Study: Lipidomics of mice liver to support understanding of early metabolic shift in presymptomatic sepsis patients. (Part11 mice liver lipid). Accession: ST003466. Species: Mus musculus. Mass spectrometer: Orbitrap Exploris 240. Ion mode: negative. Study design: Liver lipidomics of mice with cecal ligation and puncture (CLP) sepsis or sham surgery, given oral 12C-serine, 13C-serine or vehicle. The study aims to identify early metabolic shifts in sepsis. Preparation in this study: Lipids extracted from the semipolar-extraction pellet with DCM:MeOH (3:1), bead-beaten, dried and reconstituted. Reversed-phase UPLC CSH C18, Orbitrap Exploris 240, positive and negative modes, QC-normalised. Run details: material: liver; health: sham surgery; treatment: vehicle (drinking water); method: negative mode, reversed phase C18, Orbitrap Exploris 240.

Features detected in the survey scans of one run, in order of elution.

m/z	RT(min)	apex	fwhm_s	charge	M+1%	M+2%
219.845	6.42	4.5e5	11	-	-	-
221.842	6.43	2.9e5	11	-	-	-
257.819	6.43	1.2e5	13	-	-	-
255.822	6.44	1.3e5	11	-	-	-
798.528	6.44	8.5e4	7	-	-	-
207.837	6.47	2.8e5	11	-	-	-
205.840	6.47	2.3e5	14	-	-	-
239.949	6.47	1.8e5	3	-	-	-
217.866	6.47	1.6e5	13	-	-	-
229.921	6.47	1.5e5	9	-	-	-
960.452	6.47	1.4e5	6	-	-	-
225.897	6.47	1.4e5	16	-	-	-
954.049	6.47	9.7e4	2	-	-	-
220.814	6.47	8.2e4	9	-	-	-
830.494	6.48	4.9e5	7	-	-	-
502.137	6.48	1.2e5	11	-	-	-
860.473	6.48	1.1e5	4	-	-	-
841.072	6.49	2.5e5	5	1	66	59
733.480	6.49	2.2e5	15	1	51	-
869.048	6.49	2.2e5	5	-	-	-
863.163	6.49	1.9e5	7	1	75	-
871.045	6.49	1.5e5	7	-	-	-
831.045	6.49	1.4e5	3	-	-	-
877.578	6.49	1.2e5	5	-	-	-
819.144	6.49	1.2e5	5	-	-	-
313.054	6.49	1.0e5	18	-	-	-
833.041	6.49	9.6e4	3	-	-	-
892.465	6.50	3.4e5	7	1	60	-
773.533	6.50	3.0e5	7	-	-	-
897.548	6.50	1.6e5	7	-	-	-
859.057	6.50	1.6e5	5	-	-	-
858.056	6.50	1.5e5	5	-	-	-
804.479	6.50	1.5e5	5	-	-	-
1028.439	6.50	1.4e5	3	-	-	-
844.146	6.50	1.2e5	6	-	-	-
849.123	6.51	4.9e5	4	-	-	-
753.507	6.51	3.6e5	7	1	58	-
878.076	6.51	3.1e5	6	1	64	-
831.497	6.51	2.4e5	7	-	-	-
816.070	6.51	1.8e5	5	-	-	-
826.100	6.51	1.8e5	6	-	-	-
796.512	6.51	1.8e5	5	-	-	-
813.192	6.51	1.6e5	5	-	-	-
855.056	6.51	1.6e5	4	-	-	-
834.115	6.51	1.3e5	4	-	-	-
839.562	6.51	1.2e5	10	-	-	-
852.563	6.51	1.1e5	5	-	-	-
850.124	6.52	4.8e5	5	1	57	45
754.178	6.52	4.0e5	6	-	-	-
870.046	6.52	3.2e5	5	-	-	-
774.507	6.52	2.8e5	7	1	72	-
876.575	6.52	2.8e5	8	-	-	-
868.047	6.52	2.6e5	5	-	-	-
768.188	6.52	2.0e5	4	1	66	71
782.066	6.52	2.0e5	6	-	-	-
742.155	6.53	3.9e5	6	1	72	37
856.056	6.53	2.0e5	4	1	85	-
783.062	6.53	1.8e5	6	-	-	-
766.096	6.53	1.5e5	5	-	-	-
227.495	6.53	1.3e5	8	-	-	-
201.071	6.54	3.9e5	6	-	-	-
661.109	6.54	3.4e5	6	1	46	35
838.560	6.54	3.2e5	8	-	-	-
611.132	6.54	2.7e5	5	1	32	-
843.148	6.54	2.5e5	6	-	-	-
594.172	6.54	2.2e5	4	-	-	-
880.075	6.54	2.0e5	5	-	-	-
842.146	6.54	1.8e5	6	-	-	-
568.089	6.54	1.5e5	5	-	-	-
785.058	6.54	1.3e5	5	-	-	-
930.502	6.55	4.0e5	8	1	57	-
594.060	6.55	3.8e5	6	-	-	-
594.185	6.55	3.6e5	5	-	-	-
203.074	6.55	2.9e5	6	-	-	-
998.489	6.55	2.5e5	6	-	-	-
567.088	6.55	2.0e5	6	-	-	-
294.885	6.55	1.5e5	18	-	-	-
781.066	6.55	1.3e5	5	-	-	-
576.863	6.55	1.3e5	14	-	-	-
936.519	6.56	2.3e5	6	-	-	-
852.507	6.56	2.0e5	3	-	-	-
803.553	6.56	1.7e5	6	-	-	-
310.870	6.56	8.4e4	7	-	-	-
790.513	6.57	2.6e5	7	1	57	55
856.532	6.57	2.2e5	7	-	-	-
434.872	6.57	1.8e5	19	-	-	-
817.535	6.59	1.3e5	6	-	-	-
297.153	6.60	1.7e5	8	-	-	-
229.874	6.60	1.3e5	7	-	-	-
322.887	6.60	1.1e5	8	-	-	-
1128.449	6.60	1.1e5	4	-	-	-
562.338	6.60	1.0e5	6	-	-	-
308.907	6.60	8.6e4	6	-	-	-
242.943	6.61	5.6e5	20	-	-	-
486.280	6.61	2.9e5	5	1	30	-
485.273	6.61	2.2e5	5	-	-	-
378.918	6.61	2.1e5	6	-	-	-
248.849	6.61	1.6e5	6	-	-	-
592.195	6.61	1.4e5	7	-	-	-
554.222	6.61	1.3e5	5	1	43	-
